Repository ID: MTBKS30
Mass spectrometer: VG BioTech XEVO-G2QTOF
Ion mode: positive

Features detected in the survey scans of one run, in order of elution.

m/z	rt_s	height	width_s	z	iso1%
662.246	238	5.0e2	2	1	27
223.133	238	6.2e2	1	-	-
583.324	238	7.0e2	2	-	-
506.190	238	5.4e2	1	-	-
634.224	238	5.3e2	0	-	-
253.144	238	4.7e2	1	-	-
135.080	238	4.3e2	5	-	-
251.164	239	9.3e2	2	-	-
889.289	239	4.6e2	1	-	-
834.276	239	8.0e2	3	-	-
981.385	239	5.7e2	1	1	35
207.064	239	7.2e2	5	-	-
551.267	239	6.1e2	1	-	-
588.273	239	4.6e2	1	-	-
227.162	239	4.6e2	1	-	-
253.141	239	5.4e2	1	-	-
473.198	239	5.1e2	2	-	-
594.269	239	4.6e2	1	-	-
463.149	239	5.7e2	2	-	-
252.085	239	4.7e2	3	-	-
346.154	240	9.0e2	1	-	-
227.165	240	6.5e2	1	-	-
459.212	240	5.4e2	1	-	-
606.282	240	7.6e2	1	1	26
173.132	240	5.2e2	3	-	-
551.261	240	8.8e2	2	-	-
594.285	240	8.2e2	1	1	36
330.132	240	8.2e2	3	-	-
627.179	240	5.1e2	1	-	-
1011.395	240	5.9e2	0	-	-
588.272	240	4.6e2	2	-	-
537.292	240	5.1e2	1	-	-
206.081	240	8.7e2	3	-	-
287.056	240	4.6e2	2	-	-
652.238	241	1.1e3	2	-	-
163.147	241	6.0e2	3	-	-
571.218	241	7.2e2	1	-	-
583.166	241	4.5e2	1	-	-
651.215	241	6.1e2	0	-	-
578.320	241	5.6e2	2	-	-
649.229	241	4.7e2	1	-	-
175.148	241	4.2e2	2	-	-
534.264	241	1.3e3	3	-	-
235.170	241	4.4e2	2	-	-
225.148	241	5.7e2	3	-	-
435.163	241	4.9e2	1	-	-
219.102	241	1.3e3	3	-	-
652.247	241	1.2e3	2	-	-
706.274	241	5.6e2	1	1	67
583.155	241	5.0e2	1	-	-
571.231	241	4.5e2	1	-	-
688.264	242	1.1e3	2	1	44
219.099	242	1.1e3	1	-	-
372.209	242	9.9e2	1	-	-
688.256	242	8.7e2	1	1	56
701.140	242	6.3e2	1	-	-
158.002	242	4.8e2	5	-	-
151.111	242	6.1e2	3	-	-
595.173	242	5.8e2	1	-	-
346.149	242	4.8e2	1	-	-
636.257	242	4.3e2	1	-	-
664.226	242	8.5e2	1	-	-
516.183	242	7.8e2	1	-	-
632.228	242	6.7e2	1	-	-
251.140	242	7.1e2	1	-	-
449.111	242	5.7e2	1	-	-
374.172	242	5.3e2	2	-	-
473.194	242	4.8e2	2	-	-
649.221	242	4.8e2	1	-	-
611.159	242	4.3e2	1	-	-
701.133	242	8.8e2	3	1	47
372.216	242	7.5e2	1	-	-
499.195	242	5.5e2	3	-	-
664.206	243	1.1e3	3	-	-
221.156	243	6.2e2	1	-	-
779.259	243	5.0e2	2	-	-
684.264	243	9.4e2	2	1	55
595.166	243	8.0e2	3	1	44
517.195	243	4.6e2	2	-	-
663.297	243	4.6e2	1	-	-
701.144	243	1.1e3	1	-	-
652.235	243	6.3e2	0	-	-
967.370	243	4.6e2	2	-	-
701.118	243	4.8e2	2	-	-
665.202	243	4.2e2	3	-	-
579.203	243	4.3e2	1	-	-
499.203	243	4.2e2	1	-	-
778.276	243	7.0e2	1	-	-
684.280	243	4.3e2	0	-	-
226.180	244	7.4e2	4	-	-
648.203	244	5.7e2	1	-	-
224.139	244	4.8e2	1	-	-
225.148	244	4.5e2	2	-	-
285.130	244	8.8e2	1	-	-
581.162	244	6.0e2	1	-	-
205.122	244	5.6e2	2	-	-
648.225	244	5.2e2	2	-	-
516.188	244	1.2e3	3	1	35
448.252	244	5.7e2	1	-	-
289.067	244	5.5e2	1	-	-
251.131	244	5.3e2	1	-	-
181.085	244	7.1e2	2	-	-
301.034	244	6.9e2	1	-	-
241.144	244	6.0e2	2	-	-
666.224	244	1.2e3	1	-	-
778.261	244	7.8e2	1	-	-
175.148	244	8.2e2	3	1	19
761.257	245	5.5e2	1	-	-
940.291	245	4.8e2	1	1	55
196.140	245	9.3e2	2	-	-
227.164	245	8.9e2	1	-	-
1071.375	245	6.7e2	1	-	-
1070.388	245	6.2e2	1	-	-
478.197	245	1.3e3	2	1	24
572.271	245	8.9e2	4	-	-
777.267	245	7.5e2	1	-	-
1071.356	245	4.9e2	1	-	-
441.148	245	4.3e2	1	-	-
182.190	245	1.1e3	3	-	-
952.392	245	7.6e2	1	-	-
271.632	245	8.5e2	3	-	-
516.180	245	8.1e2	1	-	-
588.249	245	4.6e2	1	-	-
1070.364	245	9.4e2	2	-	-
588.273	245	6.9e2	1	1	35
951.382	245	1.1e3	1	-	-
1008.465	245	9.5e2	1	-	-
285.628	245	8.0e2	2	2	25
949.371	245	5.9e2	1	1	42
224.140	245	4.7e2	1	-	-
1081.456	245	6.4e2	1	-	-
1054.373	245	4.7e2	1	1	76
588.261	246	9.8e2	2	1	53
227.161	246	7.8e2	1	-	-
1054.391	246	5.4e2	1	-	-
926.282	246	5.4e2	1	1	26
135.117	246	5.2e2	5	-	-
1054.351	246	4.9e2	1	-	-
952.362	246	4.7e2	1	-	-
535.273	246	8.3e2	1	-	-
1140.518	246	6.7e2	2	-	-
193.158	246	8.9e2	3	-	-
289.065	246	5.6e2	1	-	-
983.360	246	5.6e2	3	-	-
227.163	246	5.4e2	1	-	-
1008.447	246	1.2e3	1	1	54
622.265	246	5.4e2	1	-	-
373.220	246	9.3e2	3	-	-
163.148	246	5.7e2	2	-	-
609.271	246	5.0e2	3	-	-
983.385	247	5.3e2	2	1	57
1139.526	247	1.3e3	3	-	-
134.104	247	1.2e3	2	-	-
535.280	247	7.9e2	1	1	43
135.080	247	6.0e2	3	-	-
452.116	247	1.4e3	4	-	-
898.197	247	1.1e3	1	-	-
608.283	247	1.2e3	2	1	31
588.269	247	5.1e2	2	-	-
149.131	247	8.6e2	4	-	-
173.132	247	9.9e2	3	-	-
572.217	247	5.2e2	3	-	-
251.139	247	7.7e2	5	1	17
667.222	247	6.1e2	1	-	-
899.234	247	4.8e2	1	-	-
535.260	248	8.0e2	2	-	-
1008.444	248	5.6e2	2	-	-
193.154	248	7.4e2	1	-	-
899.204	248	5.2e2	2	-	-
285.041	248	4.4e2	2	-	-
353.198	248	8.3e2	2	-	-
110.019	248	4.4e2	3	-	-
573.222	248	4.3e2	2	-	-
951.394	248	4.7e2	1	-	-
447.092	249	7.1e2	3	-	-
668.225	249	5.0e2	1	1	33
449.055	249	5.0e2	1	-	-
951.378	249	1.3e3	3	1	47
448.097	249	4.6e2	5	-	-
667.226	249	1.1e3	6	-	-
514.147	249	5.2e2	2	-	-
353.193	249	4.6e2	3	-	-
149.135	249	4.4e2	2	-	-
664.211	250	9.2e2	3	-	-
503.253	250	4.7e2	3	-	-
330.138	250	4.6e2	2	-	-
577.268	251	5.7e2	2	-	-
576.262	251	9.1e2	3	-	-
981.400	251	5.1e2	2	-	-
225.149	251	5.6e2	1	-	-
465.098	251	4.3e2	2	-	-
346.152	252	6.8e2	1	-	-
706.214	252	5.7e2	3	-	-
613.191	252	4.6e2	1	-	-
177.054	252	8.5e2	4	-	-
595.169	252	7.2e2	1	-	-
1012.401	252	7.8e2	1	1	46
954.291	252	6.6e2	1	-	-
594.304	252	4.4e2	1	-	-
668.238	252	5.6e2	3	-	-
